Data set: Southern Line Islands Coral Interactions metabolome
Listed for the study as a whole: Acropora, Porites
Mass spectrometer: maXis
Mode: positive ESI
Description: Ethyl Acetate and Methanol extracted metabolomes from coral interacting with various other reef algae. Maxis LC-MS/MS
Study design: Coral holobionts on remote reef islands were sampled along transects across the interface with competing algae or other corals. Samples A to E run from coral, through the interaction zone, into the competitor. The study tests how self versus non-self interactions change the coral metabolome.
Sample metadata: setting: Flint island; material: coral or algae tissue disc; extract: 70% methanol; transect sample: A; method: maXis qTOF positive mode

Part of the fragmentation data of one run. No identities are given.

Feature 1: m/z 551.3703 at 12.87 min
123.043 <44%>
135.043 <41%>
142.978 <54%>
179.073 <53%>
184.075 <43%>
185.883 <44%>
191.039 <51%>
209.119 <41%>
215.128 <42%>
226.961 <46%>
240.262 <49%>
243.072 <40%>
254.281 <83%>
255.290 <57%>
261.087 <45%>
261.190 <52%>
282.317 <100%>
305.207 <42%>
377.230 <61%>
415.192 <41%>
439.293 <42%>
464.529 <41%>
483.283 <56%>
485.203 <50%>
486.356 <45%>
548.614 <45%>
549.353 <53%>
549.418 <54%>

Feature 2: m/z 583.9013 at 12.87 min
106.949 <30%>
124.884 <31%>
137.100 <34%>
172.984 <36%>
175.029 <33%>
226.951 <75%>
242.922 <62%>
243.939 <33%>
291.173 <29%>
305.194 <34%>
311.932 <44%>
338.134 <36%>
353.198 <30%>
362.934 <29%>
367.009 <30%>
379.173 <35%>
399.152 <32%>
446.964 <30%>
449.243 <34%>
451.267 <100%>
466.237 <30%>
512.954 <29%>
519.355 <33%>
521.576 <38%>
548.288 <32%>
554.378 <30%>
581.289 <38%>
583.893 <30%>

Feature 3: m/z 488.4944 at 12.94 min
123.040 <92%>
158.965 <100%>
172.115 <39%>
207.128 <46%>
226.954 <41%>
229.156 <40%>
235.131 <48%>
255.056 <39%>
275.183 <48%>
301.162 <47%>
303.141 <44%>
339.319 <42%>
347.177 <40%>
363.253 <41%>
376.211 <42%>
389.275 <42%>
399.321 <56%>
401.192 <41%>
401.344 <49%>
403.272 <42%>
419.211 <45%>
427.346 <64%>
429.266 <66%>
443.312 <41%>
469.304 <43%>
486.326 <41%>
486.498 <89%>
486.797 <40%>

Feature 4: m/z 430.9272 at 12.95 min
58.973 <7%>
90.976 <11%>
123.033 <6%>
123.113 <6%>
139.075 <7%>
151.107 <5%>
156.949 <6%>
158.964 <100%>
187.043 <6%>
199.068 <6%>
203.104 <6%>
215.028 <7%>
226.951 <35%>
232.101 <6%>
254.186 <6%>
257.171 <7%>
260.100 <6%>
261.109 <8%>
262.148 <6%>
267.122 <7%>
319.217 <6%>
333.196 <6%>
357.195 <7%>
373.275 <7%>
375.294 <6%>
389.271 <6%>
429.255 <11%>
429.315 <9%>

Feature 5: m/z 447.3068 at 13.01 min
106.971 <66%>
109.100 <43%>
123.117 <44%>
158.965 <85%>
172.073 <51%>
178.983 <67%>
188.980 <53%>
197.079 <50%>
235.091 <45%>
235.125 <56%>
237.104 <42%>
245.075 <46%>
275.161 <44%>
302.145 <42%>
309.142 <45%>
319.153 <46%>
324.158 <46%>
328.191 <43%>
334.236 <47%>
345.282 <51%>
387.211 <55%>
387.293 <47%>
405.286 <44%>
442.794 <42%>
445.292 <47%>
445.331 <100%>
445.369 <93%>
445.445 <48%>

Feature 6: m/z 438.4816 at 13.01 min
111.088 <37%>
113.012 <40%>
129.048 <46%>
130.163 <40%>
137.055 <38%>
151.110 <35%>
173.017 <44%>
177.091 <40%>
183.115 <45%>
186.196 <53%>
196.105 <39%>
200.218 <40%>
207.097 <37%>
214.211 <38%>
216.151 <59%>
232.116 <40%>
233.018 <36%>
242.252 <67%>
324.226 <45%>
345.186 <36%>
347.226 <39%>
363.228 <39%>
371.155 <100%>
373.119 <42%>
383.201 <44%>
391.155 <37%>
395.279 <52%>
436.239 <46%>

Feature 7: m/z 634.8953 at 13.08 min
124.094 <7%>
137.132 <6%>
151.145 <5%>
158.963 <22%>
159.185 <6%>
163.068 <5%>
195.160 <5%>
212.242 <5%>
216.930 <5%>
223.097 <5%>
226.952 <100%>
227.958 <13%>
229.966 <5%>
231.027 <5%>
256.031 <5%>
259.161 <6%>
267.120 <5%>
271.116 <6%>
333.157 <5%>
362.924 <13%>
368.215 <5%>
379.087 <5%>
421.751 <5%>
517.472 <6%>
522.610 <7%>
565.336 <5%>
615.396 <5%>
633.271 <6%>

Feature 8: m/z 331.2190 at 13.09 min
91.054 <98%>
115.076 <75%>
137.090 <87%>
175.066 <23%>
180.078 <77%>
183.088 <100%>
184.115 <65%>
201.161 <62%>
219.135 <94%>
225.120 <92%>
240.262 <50%>
276.166 <69%>
276.193 <87%>
301.012 <77%>
329.014 <46%>
329.198 <63%>

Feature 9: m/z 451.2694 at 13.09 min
124.940 <55%>
181.079 <55%>
188.981 <68%>
190.989 <84%>
195.057 <58%>
196.134 <54%>
197.080 <87%>
207.141 <69%>
233.079 <52%>
254.289 <68%>
293.163 <52%>
309.328 <52%>
321.198 <55%>
327.179 <56%>
335.180 <62%>
351.170 <66%>
361.189 <65%>
385.184 <59%>
390.259 <55%>
397.186 <52%>
403.294 <52%>
417.242 <63%>
431.275 <99%>
433.207 <52%>
436.527 <68%>
448.305 <100%>
449.242 <87%>
449.295 <97%>

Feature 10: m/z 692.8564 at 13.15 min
97.973 <13%>
149.011 <10%>
158.964 <23%>
208.946 <10%>
216.926 <38%>
218.922 <14%>
226.956 <100%>
284.910 <10%>
327.147 <11%>
332.261 <10%>
352.902 <29%>
353.026 <10%>
354.914 <17%>
362.924 <18%>
402.915 <10%>
410.856 <10%>
410.993 <10%>
412.217 <10%>
415.010 <10%>
420.889 <10%>
423.882 <10%>
491.260 <13%>
502.868 <10%>
505.880 <10%>
610.869 <12%>
658.419 <11%>
689.464 <11%>
690.778 <13%>

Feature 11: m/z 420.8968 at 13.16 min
111.044 <25%>
132.989 <17%>
133.982 <15%>
140.957 <26%>
153.052 <22%>
157.099 <28%>
158.965 <54%>
165.101 <22%>
166.090 <22%>
206.857 <22%>
261.103 <17%>
265.129 <24%>
277.166 <20%>
282.055 <22%>
289.145 <25%>
305.132 <27%>
315.188 <20%>
316.174 <22%>
321.156 <25%>
349.222 <20%>
351.144 <19%>
359.265 <26%>
363.183 <27%>
373.201 <17%>
385.192 <18%>
418.317 <25%>
419.205 <20%>
419.278 <100%>

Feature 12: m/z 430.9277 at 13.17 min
90.978 <14%>
111.119 <5%>
132.111 <5%>
158.966 <100%>
159.967 <5%>
176.977 <4%>
191.137 <7%>
203.058 <4%>
226.954 <18%>
228.095 <5%>
243.023 <6%>
251.130 <4%>
262.126 <4%>
269.139 <4%>
301.080 <4%>
311.291 <4%>
333.182 <5%>
345.308 <5%>
347.116 <6%>
359.227 <5%>
361.240 <4%>
371.181 <4%>
405.135 <5%>
416.303 <4%>
428.658 <4%>
429.285 <4%>

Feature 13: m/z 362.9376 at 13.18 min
60.959 <16%>
90.976 <27%>
90.988 <19%>
91.009 <7%>
158.965 <100%>
159.973 <13%>
160.049 <19%>
179.968 <13%>
203.884 <19%>
219.131 <5%>
221.109 <19%>
226.956 <25%>
227.962 <13%>
242.888 <10%>
248.042 <10%>
287.165 <14%>
301.163 <18%>
303.115 <12%>
303.166 <14%>
303.204 <16%>
305.096 <16%>
315.275 <12%>
323.123 <15%>
361.164 <9%>
361.212 <18%>

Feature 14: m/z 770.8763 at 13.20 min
106.951 <5%>
158.054 <5%>
158.089 <5%>
158.962 <13%>
221.057 <5%>
226.952 <100%>
227.957 <8%>
242.926 <7%>
249.104 <5%>
260.907 <5%>
280.150 <5%>
294.941 <16%>
362.924 <83%>
362.994 <5%>
363.925 <8%>
373.174 <5%>
376.944 <5%>
377.265 <5%>
418.231 <5%>
430.914 <41%>
431.934 <8%>
434.488 <5%>
483.302 <5%>
493.007 <5%>
495.866 <5%>
513.284 <5%>
702.891 <7%>
710.674 <5%>

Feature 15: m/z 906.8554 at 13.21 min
158.961 <24%>
226.950 <48%>
227.951 <23%>
240.963 <11%>
242.936 <15%>
273.185 <11%>
275.126 <12%>
294.931 <34%>
347.224 <15%>
362.930 <74%>
368.132 <11%>
372.048 <11%>
378.890 <12%>
395.229 <11%>
420.354 <14%>
430.915 <100%>
430.967 <13%>
431.917 <22%>
435.028 <11%>
446.906 <13%>
498.908 <39%>
521.896 <13%>
566.890 <73%>
583.905 <12%>
635.857 <11%>
646.303 <12%>
837.067 <13%>
840.785 <12%>

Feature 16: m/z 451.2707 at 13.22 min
98.977 <32%>
124.937 <41%>
140.063 <43%>
142.946 <40%>
163.009 <44%>
178.062 <32%>
178.987 <40%>
193.096 <40%>
208.101 <35%>
213.959 <33%>
237.098 <41%>
249.141 <36%>
261.026 <43%>
268.171 <42%>
280.195 <36%>
288.154 <35%>
295.234 <36%>
298.939 <36%>
327.197 <41%>
332.884 <46%>
364.287 <36%>
385.027 <33%>
391.211 <42%>
408.136 <44%>
408.257 <35%>
449.236 <100%>
449.271 <34%>
449.367 <33%>

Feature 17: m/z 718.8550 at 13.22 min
144.929 <27%>
158.966 <44%>
226.949 <100%>
227.957 <29%>
242.926 <100%>
244.921 <31%>
257.124 <25%>
258.898 <29%>
259.033 <29%>
291.223 <27%>
308.894 <25%>
310.979 <27%>
311.151 <26%>
327.161 <27%>
380.906 <25%>
381.925 <42%>
390.203 <34%>
421.194 <27%>
425.034 <24%>
442.862 <26%>
451.250 <24%>
507.235 <25%>
519.247 <27%>
540.763 <25%>
583.206 <24%>
650.214 <46%>
715.566 <28%>
716.620 <27%>

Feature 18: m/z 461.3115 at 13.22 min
106.967 <59%>
122.082 <79%>
122.925 <83%>
134.984 <100%>
141.099 <64%>
149.023 <62%>
158.946 <71%>
179.051 <56%>
193.054 <55%>
193.080 <73%>
193.990 <61%>
205.049 <73%>
207.135 <71%>
208.081 <94%>
244.971 <64%>
247.156 <56%>
258.846 <55%>
259.129 <61%>
288.918 <61%>
301.146 <67%>
318.908 <64%>
369.331 <62%>
389.284 <58%>
403.273 <55%>
406.293 <59%>
419.244 <70%>
459.311 <95%>
459.346 <53%>

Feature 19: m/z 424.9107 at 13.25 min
139.017 <20%>
151.074 <20%>
153.092 <20%>
155.005 <23%>
158.965 <20%>
169.048 <27%>
173.993 <29%>
214.916 <74%>
220.934 <100%>
232.924 <30%>
254.888 <29%>
263.065 <31%>
276.940 <25%>
286.963 <23%>
288.923 <86%>
289.047 <21%>
293.122 <26%>
322.905 <21%>
339.105 <22%>
344.875 <76%>
345.382 <24%>
357.900 <21%>
358.292 <28%>
362.895 <28%>
369.159 <21%>
376.889 <21%>
379.184 <24%>
395.288 <27%>

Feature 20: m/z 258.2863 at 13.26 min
99.009 <34%>
105.918 <36%>
107.083 <36%>
111.042 <36%>
116.984 <34%>
130.936 <42%>
133.100 <31%>
140.916 <67%>
141.019 <36%>
143.042 <43%>
149.072 <22%>
157.017 <31%>
158.926 <100%>
159.936 <42%>
160.929 <30%>
162.991 <42%>
168.963 <21%>
176.909 <39%>
186.094 <25%>
189.863 <26%>
194.948 <37%>
196.108 <22%>
198.939 <31%>
200.878 <46%>
201.132 <30%>
201.858 <27%>
212.094 <31%>
222.856 <24%>

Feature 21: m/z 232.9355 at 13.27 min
105.062 <22%>
105.982 <25%>
112.917 <24%>
114.913 <19%>
116.930 <23%>
117.070 <14%>
118.918 <20%>
123.887 <20%>
125.978 <19%>
130.932 <30%>
134.948 <22%>
138.101 <21%>
140.918 <100%>
158.931 <26%>
158.963 <21%>
160.930 <23%>
176.935 <58%>
178.086 <19%>
179.147 <23%>
186.922 <19%>
187.182 <16%>
189.104 <21%>
194.948 <21%>
204.924 <4%>
205.035 <23%>
227.140 <7%>

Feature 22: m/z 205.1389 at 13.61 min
97.068 <10%>
97.956 <37%>
100.935 <57%>
104.970 <31%>
114.952 <36%>
120.956 <47%>
138.966 <49%>
140.984 <26%>
156.971 <48%>
158.934 <8%>
158.961 <42%>
174.982 <100%>

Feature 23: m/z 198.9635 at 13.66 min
93.992 <5%>
114.952 <46%>
116.973 <34%>
117.065 <21%>
120.953 <100%>
122.945 <73%>
124.964 <29%>
128.951 <24%>
135.946 <30%>
138.967 <75%>
139.963 <47%>
140.954 <26%>
146.961 <39%>
150.964 <24%>
152.899 <12%>
153.841 <36%>
153.960 <28%>
156.964 <68%>
157.971 <13%>
158.975 <38%>
158.996 <53%>
168.966 <44%>
169.077 <38%>
174.976 <58%>
176.983 <38%>
177.927 <34%>
186.940 <40%>

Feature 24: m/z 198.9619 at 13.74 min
96.942 <32%>
101.950 <19%>
106.992 <27%>
108.976 <31%>
115.964 <18%>
116.977 <32%>
117.938 <22%>
121.068 <23%>
121.946 <17%>
124.999 <16%>
130.966 <18%>
135.946 <16%>
137.962 <20%>
138.952 <61%>
138.961 <42%>
139.945 <32%>
144.051 <24%>
153.947 <16%>
156.970 <100%>
157.956 <19%>
158.004 <22%>
158.967 <22%>
161.051 <22%>
174.975 <63%>
175.975 <32%>
176.129 <20%>
176.980 <22%>
183.937 <20%>

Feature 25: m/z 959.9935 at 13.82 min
135.050 <100%>
417.376 <29%>
438.109 <15%>
504.698 <29%>
591.615 <12%>
639.711 <11%>
692.120 <29%>
705.303 <5%>
728.642 <30%>
729.779 <28%>
730.710 <26%>
742.659 <33%>
744.607 <23%>
748.670 <26%>
778.638 <29%>
783.584 <36%>
796.585 <20%>
799.070 <36%>
823.622 <34%>
839.682 <39%>
859.808 <35%>
901.744 <25%>
958.005 <24%>
